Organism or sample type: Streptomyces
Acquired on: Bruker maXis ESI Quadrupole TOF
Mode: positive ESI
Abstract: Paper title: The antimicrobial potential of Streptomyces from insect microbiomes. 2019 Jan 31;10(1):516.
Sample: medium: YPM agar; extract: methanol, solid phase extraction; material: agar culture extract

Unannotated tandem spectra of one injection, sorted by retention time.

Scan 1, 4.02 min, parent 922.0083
922.0067; 1000,
789.9847; 50

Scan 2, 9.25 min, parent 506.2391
159.0931; 1000,
327.2416; 850,
355.2374; 337,
506.2379; 278,
187.0875; 252,
438.6973; 231,
328.2455; 209,
497.7243; 171,
160.0968; 166,
188.0712; 112,
498.2279; 108,
439.1979; 106,
356.2386; 101,
428.1742; 100,
347.1323; 89,
170.0604; 87,
295.1380; 84,
422.1633; 76,
489.2156; 53,
497.2359; 44,
422.6637; 43,
327.1262; 41

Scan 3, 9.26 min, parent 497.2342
159.0934; 1000,
327.2415; 814,
187.0875; 365,
355.2366; 303,
172.1091; 225,
406.1898; 209,
160.0960; 180,
328.2447; 179,
188.0717; 139,
170.0605; 120,
230.0750; 117,
370.1321; 116,
331.1238; 116,
356.2389; 102,
273.1560; 101,
497.2303; 99,
313.1125; 97,
305.1443; 93,
248.1231; 83,
310.2139; 67,
388.1823; 64,
407.1972; 63,
488.7169; 62,
146.0619; 53,
226.1814; 51,
329.2477; 46,
353.1085; 45,
309.2303; 45

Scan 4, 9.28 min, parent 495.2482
159.0933; 1000,
327.2422; 861,
355.2365; 377,
187.0875; 351,
188.0716; 225,
273.1553; 208,
328.2455; 202,
160.0956; 197,
172.1096; 153,
406.1915; 152,
331.1245; 120,
370.1344; 120,
337.2253; 107,
230.0771; 98,
305.1435; 91,
313.1141; 86,
248.1221; 79,
170.0610; 76,
388.1447; 76,
169.0766; 74,
407.1944; 64,
388.1800; 61,
188.0908; 58,
356.2409; 56,
146.0624; 50,
402.6554; 49,
277.1308; 47,
488.7196; 44

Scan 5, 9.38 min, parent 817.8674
355.2371; 1000,
327.2423; 907,
159.0935; 483,
640.7515; 304,
356.2402; 239,
187.0875; 198,
328.2455; 184,
641.2528; 177,
188.0718; 78,
809.3587; 73,
160.0966; 72,
817.8679; 68,
631.7471; 60,
632.2424; 59,
641.7553; 58,
469.2785; 51,
809.8580; 43,
230.0777; 42,
632.7407; 41

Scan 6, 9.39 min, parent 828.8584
828.8577; 1000,
327.2421; 290,
355.2367; 263,
159.0931; 208,
651.7422; 118,
825.8533; 87,
652.2443; 86,
356.2403; 70,
826.3526; 66,
820.3470; 65,
328.2453; 59,
187.0875; 48,
826.8531; 48,
820.8466; 41,
819.8527; 38,
188.0714; 34,
606.2874; 33,
209.0924; 29,
652.7458; 26,
469.2756; 17,
811.3426; 17,
192.0654; 16,
827.3522; 16,
736.7633; 15,
745.7786; 15,
649.7578; 14,
160.0959; 14,
369.2521; 13

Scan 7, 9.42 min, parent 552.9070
159.0931; 1000,
327.2415; 814,
355.2365; 543,
187.0880; 298,
328.2471; 181,
497.1917; 148,
160.0963; 137,
356.2395; 124,
341.2581; 97,
550.2043; 89,
170.0615; 84,
309.2301; 84,
192.0647; 82,
337.2258; 82

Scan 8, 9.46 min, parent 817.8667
355.2365; 1000,
327.2415; 995,
159.0929; 507,
640.7513; 295,
187.0872; 240,
356.2396; 188,
328.2451; 186,
641.2521; 186,
817.8651; 112,
641.7549; 84,
160.0961; 72,
631.7436; 69,
632.2434; 68,
188.0714; 68,
469.2788; 62,
809.3572; 59,
357.2407; 58,
230.0765; 49,
313.1133; 44

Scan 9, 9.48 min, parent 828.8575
828.8575; 1000,
355.2365; 459,
327.2417; 406,
159.0932; 238,
651.7413; 148,
356.2400; 123,
328.2451; 120,
826.3591; 115,
187.0870; 107,
825.8483; 91,
652.2429; 82,
188.0689; 71,
606.2904; 69,
820.8503; 64,
341.2592; 60,
209.0909; 53,
226.9496; 53,
812.3400; 48,
369.2512; 47,
652.7422; 44,
192.0657; 42,
821.3491; 42,
820.3496; 40,
650.2559; 39,
826.8515; 37,
230.0810; 36,
647.2474; 35

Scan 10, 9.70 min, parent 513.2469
159.0932; 1000,
341.2586; 657,
513.2474; 295,
342.2599; 280,
187.0881; 240,
369.2525; 237,
445.7053; 200,
428.1727; 148,
295.1377; 140,
446.2040; 140,
504.7337; 125,
160.0965; 116,
188.0719; 115,
505.2349; 91,
413.6501; 78,
170.0620; 63,
324.2310; 53,
370.2570; 50,
503.7070; 50,
251.1132; 48,
507.1764; 47,
414.1503; 46,
495.7299; 44,
505.7344; 42,
422.1645; 41

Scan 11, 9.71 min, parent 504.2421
159.0932; 1000,
341.2578; 636,
369.2526; 209,
172.1098; 151,
187.0880; 147,
342.2603; 146,
160.0962; 118,
305.1441; 117,
170.0605; 92,
331.1220; 92,
273.1546; 87,
277.1283; 86,
504.2406; 79,
248.1235; 79,
502.2226; 73,
313.1133; 73,
188.0725; 70,
406.1905; 62,
370.2550; 58,
370.1357; 54,
388.1458; 54,
238.1217; 42,
388.1819; 41

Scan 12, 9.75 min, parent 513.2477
159.0933; 1000,
341.2579; 849,
513.2461; 315,
369.2525; 293,
187.0871; 256,
342.2607; 220,
295.1372; 145,
504.7354; 143,
160.0966; 125,
428.1758; 119,
505.2375; 109,
445.7045; 107,
188.0712; 94,
188.0907; 74,
370.2553; 74,
347.1315; 65,
240.1944; 62,
170.0626; 61,
507.1804; 59,
422.1638; 55,
422.6650; 42,
343.2626; 40,
446.2069; 40

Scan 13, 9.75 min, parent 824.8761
341.2579; 1000,
369.2527; 944,
159.0934; 599,
640.7521; 302,
370.2559; 253,
342.2619; 227,
187.0876; 214,
641.2537; 199,
188.0715; 89,
641.7534; 69,
824.8741; 66,
631.7466; 64,
632.2438; 64,
160.0962; 52,
816.8686; 50,
815.8691; 49,
816.3652; 47,
483.2936; 43

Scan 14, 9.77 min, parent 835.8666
835.8661; 1000,
341.2580; 284,
369.2527; 228,
159.0935; 170,
651.7432; 127,
832.8611; 100,
652.2443; 89,
827.3563; 77,
833.3629; 66,
370.2564; 55,
187.0873; 55,
342.2614; 50,
827.8563; 47,
826.8599; 41,
828.3579; 38,
188.0716; 37,
833.8661; 36,
652.7465; 32,
620.3030; 29,
160.0963; 28,
209.0925; 27,
649.7548; 20,
643.2341; 20,
505.2754; 19,
642.7372; 17,
192.0666; 15,
744.7825; 15,
828.8625; 15

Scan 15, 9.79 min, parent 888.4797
888.4786; 1000,
369.2525; 603,
291.1660; 308,
331.1235; 270,
520.2341; 267,
502.2216; 200,
341.2575; 191,
370.1342; 191,
159.0932; 190,
406.1908; 155,
273.1554; 150,
230.0773; 136,
699.3671; 133,
370.2551; 128,
172.1097; 125,
598.3207; 104,
483.2924; 101,
870.4682; 97,
388.1799; 95,
190.1204; 81,
503.2113; 81,
388.1477; 74,
217.0826; 65,
381.2521; 64,
521.2363; 64,
292.1694; 62,
688.3014; 60,
303.1283; 56

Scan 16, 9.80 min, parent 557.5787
159.0934; 1000,
341.2583; 798,
369.2520; 553,
187.0882; 513,
342.2612; 279,
370.2545; 199,
188.0717; 165,
491.1804; 159,
160.0959; 153,
189.0750; 97,
537.7108; 96,
537.2054; 88,
355.2739; 79,
200.0806; 76,
302.0998; 72

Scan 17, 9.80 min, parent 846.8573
846.8557; 1000,
843.8512; 432,
844.3513; 315,
844.8580; 204,
174.0564; 98,
640.7507; 83,
369.2552; 76,
838.3480; 71,
837.8541; 56,
841.8724; 53,
341.2559; 52,
834.8434; 52,
843.3795; 51,
226.9527; 44,
479.2694; 41,
836.3477; 41,
415.2556; 40,
835.8436; 40,
835.3378; 38,
170.0631; 37,
370.2555; 36,
355.2759; 35,
620.3091; 35,
342.2621; 33,
836.8557; 33,
839.8503; 33,
302.0973; 32,
741.3344; 32

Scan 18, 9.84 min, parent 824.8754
341.2578; 1000,
369.2523; 918,
159.0933; 600,
640.7504; 297,
370.2555; 233,
187.0871; 219,
342.2598; 196,
641.2516; 151,
160.0965; 74,
188.0716; 72,
641.7538; 67,
816.8682; 59,
351.2410; 48,
631.7455; 48,
815.8666; 47,
816.3625; 46,
632.2407; 44,
824.8763; 44

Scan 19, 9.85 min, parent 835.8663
835.8661; 1000,
341.2582; 422,
369.2525; 390,
159.0927; 292,
833.3617; 140,
370.2556; 136,
651.7434; 120,
342.2638; 118,
832.8585; 115,
833.8673; 98,
652.2453; 90,
620.3001; 82,
827.3602; 78,
827.8568; 67,
826.8619; 63,
383.2684; 63,
187.0877; 58,
834.3662; 56,
209.0910; 56,
384.2659; 52,
828.3525; 49,
223.1087; 43,
355.2724; 43,
510.2766; 40,
652.7402; 38,
483.2906; 33,
649.7544; 33,
745.2827; 33

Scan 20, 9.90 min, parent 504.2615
504.2619; 1000,
486.2498; 137,
159.0926; 88,
502.3123; 40,
488.2939; 38

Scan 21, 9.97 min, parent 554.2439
554.2443; 1000,
536.2325; 128,
502.2595; 64,
537.2347; 52,
159.0925; 51,
520.2694; 45,
484.2478; 44,
503.2630; 35,
500.2125; 33,
485.2597; 29,
337.2505; 27

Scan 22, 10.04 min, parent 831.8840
355.2737; 1000,
383.2679; 987,
159.0932; 708,
640.7515; 408,
384.2717; 226,
187.0872; 208,
641.2526; 207,
356.2769; 199,
188.0711; 113,
160.0962; 109,
641.7540; 94,
823.3713; 78,
831.8820; 74,
632.2432; 67,
365.2574; 58,
631.7469; 54,
823.8723; 46,
230.0778; 42

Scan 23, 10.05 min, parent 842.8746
842.8732; 1000,
383.2680; 238,
355.2736; 212,
159.0932; 183,
651.7422; 141,
652.2441; 96,
384.2706; 61,
356.2758; 56,
834.3620; 52,
187.0872; 50,
834.8617; 42,
634.3177; 37,
833.8651; 29,
652.7459; 25,
188.0718; 20,
160.0963; 19,
643.2305; 19,
835.3639; 18,
744.7818; 15,
209.0919; 15,
266.2114; 14,
357.2804; 13,
635.3229; 12,
643.7325; 12,
302.0980; 12,
365.2585; 12,
385.2737; 11

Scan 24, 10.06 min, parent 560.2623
560.2609; 1000,
159.0932; 836,
355.2736; 162,
160.0954; 123,
187.0868; 115,
170.0611; 113,
146.0614; 75,
209.0931; 66,
356.2742; 66,
341.2581; 53,
518.1867; 44,
188.0720; 42,
328.1084; 41,
174.0572; 39,
171.0659; 35,
212.1026; 34

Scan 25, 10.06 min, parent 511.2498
159.0934; 1000,
355.2733; 812,
383.2678; 254,
187.0874; 245,
356.2775; 201,
511.2481; 148,
506.1935; 140,
384.2721; 104,
305.1457; 98,
188.0713; 94,
172.1091; 87,
273.1560; 87,
160.0969; 82,
370.1351; 81,
230.0768; 80,
462.2645; 79,
507.1948; 79,
406.1909; 79,
331.1246; 62,
502.2240; 57,
248.1221; 52,
388.1414; 52,
502.7408; 50,
313.1120; 48,
314.0976; 43,
277.1272; 41,
467.1855; 40

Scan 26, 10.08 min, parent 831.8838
383.2682; 1000,
355.2736; 970,
159.0934; 645,
640.7511; 334,
356.2766; 238,
187.0876; 222,
384.2714; 217,
641.2534; 184,
188.0716; 86,
160.0965; 76,
641.7536; 76,
823.3739; 74,
631.7468; 58,
831.8803; 52,
632.2419; 48,
822.8755; 41,
823.8726; 40

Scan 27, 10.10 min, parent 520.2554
159.0935; 1000,
355.2735; 691,
520.2542; 316,
383.2685; 277,
187.0877; 210,
356.2762; 189,
295.1362; 160,
511.7430; 146,
428.1738; 140,
462.2663; 111,
188.0714; 110,
384.2714; 95,
160.0965; 90,
463.2679; 82,
512.2435; 75,
452.7137; 74,
413.6517; 67,
422.1645; 63,
347.1303; 52,
337.2517; 51,
251.1109; 46,
170.0612; 45,
405.1390; 40

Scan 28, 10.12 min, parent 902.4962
902.4948; 1000,
383.2683; 423,
291.1650; 304,
520.2344; 272,
331.1243; 194,
159.0930; 168,
273.1552; 148,
406.1923; 148,
355.2735; 144,
384.2713; 130,
713.3848; 105,
502.2238; 104,
313.1119; 99,
172.1091; 94,
230.0777; 93,
370.1346; 89,
190.1188; 75,
884.4836; 73,
521.2377; 71,
388.1465; 66,
612.3353; 65,
752.3967; 65,
497.3107; 56,
498.3119; 56,
714.3841; 54,
292.1696; 53,
303.1301; 51,
388.1800; 51

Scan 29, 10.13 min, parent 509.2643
159.0931; 1000,
355.2732; 689,
356.2758; 241,
383.2685; 236,
188.0710; 200,
331.1241; 179,
187.0877; 155,
454.3295; 149,
502.2235; 142,
172.1102; 119,
305.1442; 118,
406.1924; 111,
370.1401; 106,
506.1945; 103,
472.3429; 89,
248.1236; 88,
160.0963; 84,
273.1555; 83,
384.2705; 81,
313.1139; 80,
357.2762; 78,
484.2113; 75,
274.1547; 70,
455.3333; 60,
170.0608; 57,
388.1808; 57,
365.2557; 53,
503.2260; 52

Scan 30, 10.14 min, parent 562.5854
560.2606; 1000,
355.2729; 425,
159.0925; 416,
383.2679; 263,
187.0866; 190,
384.2696; 87,
558.3961; 81,
356.2750; 75,
539.6958; 67,
491.1828; 62,
160.0954; 59,
341.2569; 56,
192.0668; 52

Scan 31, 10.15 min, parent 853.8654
853.8634; 1000,
851.8705; 449,
850.8582; 395,
851.3560; 265,
355.2734; 160,
383.2688; 93,
384.2692; 81,
849.8745; 78,
159.0938; 73,
174.0560; 68,
845.3611; 58,
842.8546; 57,
841.8547; 47,
146.0613; 46,
223.1075; 46,
748.3416; 44,
819.2656; 42,
850.3747; 42,
844.8587; 40,
829.8666; 38

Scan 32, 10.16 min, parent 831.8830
383.2678; 1000,
355.2729; 928,
159.0932; 596,
640.7515; 451,
641.2531; 256,
356.2762; 255,
384.2708; 244,
187.0872; 233,
188.0718; 106,
641.7550; 90,
823.3702; 79,
831.8804; 70,
632.2429; 70,
631.7480; 67,
160.0957; 58,
230.0770; 57,
357.2791; 55,
200.0823; 53,
822.8760; 48,
337.2653; 47,
202.0828; 42,
192.0672; 40,
497.3132; 40

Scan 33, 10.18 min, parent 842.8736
842.8737; 1000,
355.2731; 385,
383.2678; 385,
159.0927; 228,
840.3702; 186,
651.7415; 168,
840.8707; 160,
839.8664; 149,
356.2766; 128,
384.2714; 124,
223.1082; 117,
187.0879; 100,
192.0673; 90,
652.2441; 88,
834.8700; 82,
206.0826; 64,
634.3115; 53,
209.0929; 48,
656.7677; 47,
834.3613; 46,
833.8677; 45,
188.0718; 43,
841.3705; 41,
652.7405; 39,
643.2316; 39,
160.0956; 36,
497.3090; 34,
571.1914; 33

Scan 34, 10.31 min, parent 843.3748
159.0935; 1000,
355.2729; 554,
383.2685; 312,
187.0877; 179,
356.2761; 170,
188.0712; 129,
160.0959; 98,
384.2710; 95,
174.0553; 78,
169.0766; 65,
843.3775; 60,
834.3680; 55,
840.3698; 42,
170.0617; 40

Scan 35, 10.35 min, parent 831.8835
383.2680; 1000,
355.2732; 954,
159.0931; 491,
641.2524; 316,
640.7519; 313,
356.2776; 240,
384.2714; 228,
187.0877; 158,
828.3679; 128,
831.8874; 106,
226.9509; 97,
631.7474; 75,
641.7515; 72,
188.0717; 66,
829.3677; 64,
160.0969; 61,
313.1113; 58,
823.3828; 52,
822.8690; 50,
632.2429; 49,
357.2799; 45

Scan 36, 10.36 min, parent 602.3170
159.0936; 1000,
327.2432; 641,
214.0349; 467,
231.0619; 396,
187.0872; 357,
248.0871; 286,
189.0516; 206,
355.2369; 196,
160.0965; 169,
213.0513; 151,
188.0719; 144,
328.2451; 104,
168.0301; 96,
170.0608; 88,
185.0568; 62,
196.0244; 61,
171.0414; 59,
146.0619; 58,
310.2143; 58,
150.0205; 56,
400.1129; 55,
309.2291; 49,
169.0770; 48,
232.0609; 46,
356.2386; 45

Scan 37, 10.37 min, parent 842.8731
842.8721; 1000,
355.2739; 305,
383.2675; 304,
159.0932; 281,
840.8724; 278,
651.7423; 164,
384.2717; 137,
356.2763; 130,
834.8628; 115,
369.2878; 100,
652.2448; 88,
650.7484; 67,
187.0866; 63,
634.3201; 59,
397.2840; 57,
839.8776; 56,
833.8723; 54,
832.8563; 52

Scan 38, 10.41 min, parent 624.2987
624.2971; 1000,
509.2710; 409,
622.0264; 341,
491.2607; 286,
492.2458; 234,
463.2669; 208,
510.2745; 164,
155.0452; 98,
464.2654; 96,
535.2970; 69,
534.3051; 67,
539.9998; 63,
447.2710; 62,
493.2496; 58,
606.2854; 58,
394.2430; 56,
446.2366; 56,
420.2632; 54,
377.2172; 51,
607.2780; 49,
404.2669; 47,
490.2756; 44

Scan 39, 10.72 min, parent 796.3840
796.3830; 1000,
620.3027; 72,
752.3595; 27,
693.3567; 26,
523.2835; 25,
778.3698; 23,
739.3608; 22,
621.3057; 20,
548.3182; 19,
411.1081; 18,
505.2763; 17,
779.3745; 15,
477.2867; 13,
472.3095; 12,
721.3491; 12,
428.1381; 12,
753.3621; 12

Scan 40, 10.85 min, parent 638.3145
638.3135; 1000,
523.2867; 295,
505.2764; 278,
477.2822; 147,
506.2686; 120,
524.2921; 80,
507.2697; 69,
461.2860; 63,
155.0440; 53,
391.2341; 46,
478.2858; 41,
462.2923; 38,
418.2803; 38,
408.2595; 37,
548.3181; 36,
253.0428; 34,
620.3007; 33,
434.2766; 31,
463.2896; 30,
504.2925; 29,
392.2366; 23

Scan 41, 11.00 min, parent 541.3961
541.3953; 1000,
200.9520; 27

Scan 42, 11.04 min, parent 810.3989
810.3973; 1000,
634.3195; 49,
562.3361; 29,
766.3718; 25,
537.3015; 23,
635.3226; 23,
753.3745; 16,
707.3696; 16,
792.3844; 15,
563.3383; 15,
411.1089; 14,
708.3735; 10,
736.3688; 10,
428.1356; 9,
767.3795; 9,
807.4016; 9,
564.3362; 9,
519.2903; 8,
735.3585; 8,
793.3874; 8,
491.2957; 8,
691.3340; 7,
652.3296; 7,
691.3774; 7,
536.3178; 7,
614.2171; 7,
538.3018; 6

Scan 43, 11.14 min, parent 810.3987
810.3975; 1000,
634.3206; 104,
544.2638; 62,
707.3722; 54,
753.3781; 41,
793.3914; 39,
635.3243; 35,
562.3328; 34

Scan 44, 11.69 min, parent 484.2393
423.1869; 1000,
424.1893; 289,
167.9813; 221,
484.2407; 144,
441.1976; 50

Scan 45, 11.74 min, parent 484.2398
423.1868; 1000,
281.0504; 256,
424.1906; 242,
167.9816; 223,
207.0337; 181,
484.2371; 156,
223.0644; 143,
299.0602; 77,
208.0341; 66,
224.0636; 66,
283.0477; 63,
441.1965; 62,
282.0519; 61,
355.0669; 59,
267.0008; 58,
425.1951; 55,
185.9927; 42

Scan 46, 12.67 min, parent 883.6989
883.6981; 1000,
881.7027; 268,
200.9537; 113,
226.9507; 48

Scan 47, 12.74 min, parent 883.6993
883.6985; 1000,
881.7053; 323,
200.9534; 53,
226.9512; 44

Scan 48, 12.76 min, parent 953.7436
953.7404; 1000,
529.4281; 56,
297.2957; 44,
226.9520; 41,
200.9523; 40,
411.1847; 39,
311.3132; 38

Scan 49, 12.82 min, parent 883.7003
883.6992; 1000,
881.7027; 381,
200.9534; 66,
301.2122; 64,
158.9642; 51,
411.1852; 48,
864.7978; 39

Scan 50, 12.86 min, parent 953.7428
953.7418; 1000,
411.1881; 56,
301.2116; 49,
179.0019; 38,
226.9492; 35,
277.1472; 29,
158.9653; 28,
311.3109; 24

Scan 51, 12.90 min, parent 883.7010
883.6994; 1000,
881.7032; 267,
158.9642; 36,
200.9539; 30,
411.1847; 30
